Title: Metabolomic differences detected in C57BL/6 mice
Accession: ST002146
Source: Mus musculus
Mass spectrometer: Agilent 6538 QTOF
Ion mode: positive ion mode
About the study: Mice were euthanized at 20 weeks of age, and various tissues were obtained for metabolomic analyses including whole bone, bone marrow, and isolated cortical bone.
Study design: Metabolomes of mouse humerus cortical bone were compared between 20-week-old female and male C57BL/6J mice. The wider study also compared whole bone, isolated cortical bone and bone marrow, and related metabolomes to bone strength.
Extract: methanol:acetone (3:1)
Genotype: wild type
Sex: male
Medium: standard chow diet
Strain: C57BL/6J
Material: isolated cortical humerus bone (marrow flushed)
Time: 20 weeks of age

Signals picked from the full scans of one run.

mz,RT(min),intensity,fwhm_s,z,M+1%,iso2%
482.314,5.73,6.0e4,11,1,27,5
478.282,5.73,3.8e4,12,1,26,-
140.066,5.75,2.5e5,20,1,6,1
257.141,5.75,2.3e5,19,1,11,2
156.039,5.75,6.4e4,22,1,5,-
118.082,5.77,1.9e6,20,1,6,1
454.283,5.77,4.1e4,12,1,26,6
627.526,5.82,1.5e4,14,1,46,20
909.534,5.84,1.3e4,14,1,45,-
494.264,5.89,6.4e4,8,2,46,-
878.557,5.89,3.3e4,8,1,60,-
502.253,5.89,2.0e4,7,2,47,-
854.560,5.93,2.5e4,10,1,51,-
192.097,5.95,3.2e4,10,1,16,-
790.566,5.95,2.2e4,8,1,42,-
834.589,5.98,1.7e5,8,1,52,22
832.571,5.98,9.9e4,8,1,45,-
856.574,5.98,2.8e4,10,1,47,-
852.538,5.98,2.1e4,8,1,56,-
830.555,6.00,1.7e5,7,1,49,-
806.556,6.02,1.0e6,7,1,49,24
828.542,6.02,1.3e5,7,1,51,-
810.591,6.02,1.0e5,8,1,47,20
125.087,6.02,8.9e4,94,-,-,-
804.542,6.02,8.1e4,10,1,54,-
478.320,6.02,3.8e4,16,1,28,6
844.515,6.02,2.6e4,8,1,54,35
792.582,6.02,2.3e4,8,1,55,108
430.742,6.02,1.6e4,8,2,45,-
451.160,6.02,1.5e4,15,-,-,-
782.559,6.04,3.4e5,8,1,47,-
113.068,6.04,1.8e4,31,-,-,-
138.097,6.07,7.4e4,15,-,-,-
768.583,6.07,4.0e4,7,1,44,43
778.526,6.07,1.9e4,10,1,52,-
786.592,6.09,1.3e5,8,1,47,-
784.574,6.09,1.1e5,10,1,43,-
524.265,6.09,2.0e4,7,2,43,-
159.073,6.09,1.9e4,30,1,11,-
124.082,6.11,1.1e6,65,-,-,-
516.277,6.11,7.3e4,8,2,52,-
780.546,6.11,5.9e4,10,1,48,-
772.609,6.11,1.8e4,8,1,52,-
758.560,6.14,3.7e5,7,1,44,-
760.572,6.14,3.0e5,7,1,41,14
138.101,6.14,7.3e4,19,-,-,-
732.542,6.16,6.8e4,8,1,43,-
744.582,6.16,5.9e4,7,1,40,-
746.596,6.16,5.1e4,7,-,-,-
756.540,6.16,4.8e4,10,1,46,-
730.529,6.16,1.6e4,8,1,44,-
734.557,6.18,1.8e5,7,1,44,11
720.580,6.20,4.7e4,7,1,37,12
706.534,6.20,3.1e4,8,1,38,14
570.272,6.23,2.1e4,19,1,32,-
526.306,6.27,1.3e4,26,1,37,-
538.293,6.32,5.9e4,8,2,57,-
546.279,6.32,1.7e4,10,2,43,-
103.952,6.34,2.8e4,74,-,-,-
186.100,6.48,7.0e4,7,1,8,-
127.028,6.48,5.2e4,8,1,8,-
131.927,6.48,2.8e4,116,1,10,-
252.075,6.48,1.5e4,7,-,-,-
230.092,6.50,6.7e4,8,1,12,6
560.300,6.54,5.2e4,8,2,56,-
568.289,6.54,1.5e4,8,2,50,-
813.673,6.57,3.6e4,7,1,50,-
815.688,6.57,2.1e4,7,1,44,12
811.661,6.59,2.7e4,8,1,51,-
100.953,6.61,3.6e4,191,-,-,-
787.655,6.61,1.4e4,8,1,58,-
344.158,6.66,1.3e5,8,1,17,7
300.169,6.66,4.3e4,8,1,19,7
382.113,6.66,3.2e4,10,1,20,13
334.115,6.66,1.9e4,8,-,-,-
366.137,6.68,2.4e5,8,1,20,6
279.072,6.68,3.3e4,8,-,-,-
139.031,6.68,1.8e4,8,-,-,-
731.601,6.68,1.7e4,5,1,49,16
703.569,6.70,7.0e4,7,1,45,14
124.963,6.70,2.0e4,166,-,-,-
725.546,6.70,1.4e4,7,1,51,11
242.126,6.73,5.8e4,11,1,15,-
203.145,6.73,1.7e4,25,1,16,-
380.117,6.73,1.6e4,12,1,22,-
286.117,6.75,5.9e4,10,1,14,6
221.030,6.75,4.2e4,10,1,10,-
582.319,6.75,4.1e4,10,2,54,-
324.072,6.75,2.1e4,10,1,22,14
192.054,6.75,1.7e4,8,-,-,-
309.104,6.75,1.6e4,10,-,-,-
278.074,6.75,1.4e4,19,-,-,-
308.096,6.77,9.8e4,10,-,-,-
103.952,6.82,2.6e4,198,-,-,-
276.094,6.82,1.9e4,8,1,20,-
352.126,6.86,1.9e4,8,1,24,-
480.338,6.88,2.1e4,7,-,-,-
568.330,6.93,1.7e6,7,1,31,-
590.311,6.93,3.9e5,7,1,34,13
570.346,6.93,2.1e5,8,1,24,9
606.286,6.93,4.8e4,7,1,33,21
362.109,6.93,4.4e4,10,1,18,8
303.643,6.93,3.7e4,7,2,28,-
1135.660,6.93,3.7e4,5,1,70,40
184.070,6.93,3.5e4,12,1,8,-
1157.639,6.93,3.3e4,5,1,74,40
311.628,6.93,2.8e4,7,2,41,-
240.095,6.93,2.7e4,12,-,-,-
595.290,6.93,2.2e4,7,-,-,-
622.249,6.93,1.9e4,7,1,44,-
544.330,6.95,3.8e5,7,1,31,-
524.361,6.95,2.8e5,7,1,29,6
546.344,6.95,1.1e5,7,1,27,-
566.317,6.95,8.9e4,7,1,31,-
604.326,6.95,2.8e4,8,2,57,-
548.362,6.95,1.8e4,7,-,-,-
1111.657,6.95,1.8e4,7,1,63,-
302.620,6.95,1.5e4,11,2,49,-
1113.673,6.95,1.4e4,7,1,57,-
522.348,6.98,2.8e5,7,1,26,-
560.300,6.98,1.5e4,7,-,-,-
175.118,7.00,1.8e4,16,-,-,-
280.649,7.00,1.4e4,5,-,-,-
496.331,7.02,1.5e6,7,1,26,4
520.331,7.02,4.7e5,7,1,26,-
542.311,7.02,1.3e5,8,1,32,-
104.104,7.02,1.3e5,15,1,6,-
312.021,7.02,5.9e4,11,1,11,29
534.291,7.02,4.3e4,7,-,-,-
1013.641,7.02,4.2e4,7,1,54,-
1037.642,7.02,3.1e4,5,1,51,-
991.660,7.02,2.3e4,7,-,-,-
279.642,7.02,2.2e4,8,-,-,-
558.285,7.02,1.9e4,7,-,-,-
1039.660,7.02,1.8e4,7,1,48,51
536.294,7.02,1.6e4,5,2,40,-
527.304,7.02,1.5e4,5,2,49,-
518.318,7.04,3.9e5,7,1,28,-
267.642,7.04,6.9e4,8,2,29,-
516.301,7.04,2.8e4,7,1,29,-
515.306,7.04,2.2e4,5,-,-,-
495.316,7.04,2.1e4,11,-,-,-
148.529,7.04,2.0e4,8,-,-,-
175.113,7.04,1.9e4,31,-,-,-
596.257,7.04,1.4e4,7,-,-,-
111.510,7.04,1.3e4,8,-,-,-
494.319,7.07,8.1e4,7,1,28,-
510.383,7.09,1.5e4,5,-,-,-
508.366,7.11,6.1e4,7,1,27,-
468.303,7.11,4.1e4,7,1,26,7
138.101,7.11,3.6e4,8,-,-,-
338.107,7.11,1.7e4,10,1,22,-
530.351,7.11,1.7e4,7,1,29,-
490.283,7.11,1.5e4,7,-,-,-
154.129,7.13,2.9e4,16,1,10,-
198.121,7.13,2.1e4,18,1,11,-
482.353,7.16,1.1e5,7,1,27,-
220.100,7.16,6.3e4,25,1,10,-
417.216,7.16,4.1e4,10,1,19,4
506.353,7.16,2.0e4,7,1,28,-
146.064,7.16,1.9e4,25,-,-,-
626.342,7.16,1.9e4,7,2,53,-
260.650,7.16,1.5e4,8,-,-,-
504.336,7.18,2.8e4,7,1,27,-
236.076,7.18,1.4e4,23,-,-,-
648.352,7.34,1.4e4,7,2,51,-
168.111,7.41,2.2e4,46,-,-,-
130.084,7.41,1.8e4,52,-,-,-
212.100,7.43,1.8e4,49,1,15,-
156.074,7.45,3.2e4,59,-,-,-
110.067,7.48,1.6e5,63,1,8,-
241.125,7.48,1.1e5,45,-,-,-
109.073,7.50,9.0e4,49,-,-,-
126.101,7.50,2.0e4,53,-,-,-
170.087,7.52,3.7e4,50,-,-,-
153.060,7.52,1.9e4,30,-,-,-
153.060,7.84,1.4e4,7,-,-,-
122.961,8.22,7.5e4,297,-,-,-
109.940,8.25,8.2e4,293,-,-,-
138.097,8.41,2.7e4,52,-,-,-
136.927,9.06,2.0e4,256,-,-,-
104.104,9.25,2.7e5,10,1,7,-
258.107,9.25,1.4e5,8,1,9,2
537.188,9.25,3.6e4,5,1,18,-
221.015,9.25,2.5e4,10,1,6,-
184.070,9.25,2.1e4,33,-,-,-
111.510,9.25,1.4e4,11,-,-,-
118.919,9.27,2.4e4,189,-,-,-
280.090,9.29,8.4e4,10,1,10,2
138.101,9.43,1.9e4,10,-,-,-
138.097,9.54,1.9e4,18,-,-,-
138.101,9.81,1.7e4,10,1,12,-
138.101,10.20,1.6e4,10,-,-,-
101.948,10.63,4.5e4,868,-,-,-
185.095,11.11,1.4e4,14,-,-,-
124.082,12.13,1.4e5,15,-,-,-
124.086,12.40,1.4e5,14,-,-,-
124.086,12.83,1.2e5,138,-,-,-
124.082,15.24,8.1e4,12,-,-,-
124.086,15.38,7.5e4,15,-,-,-
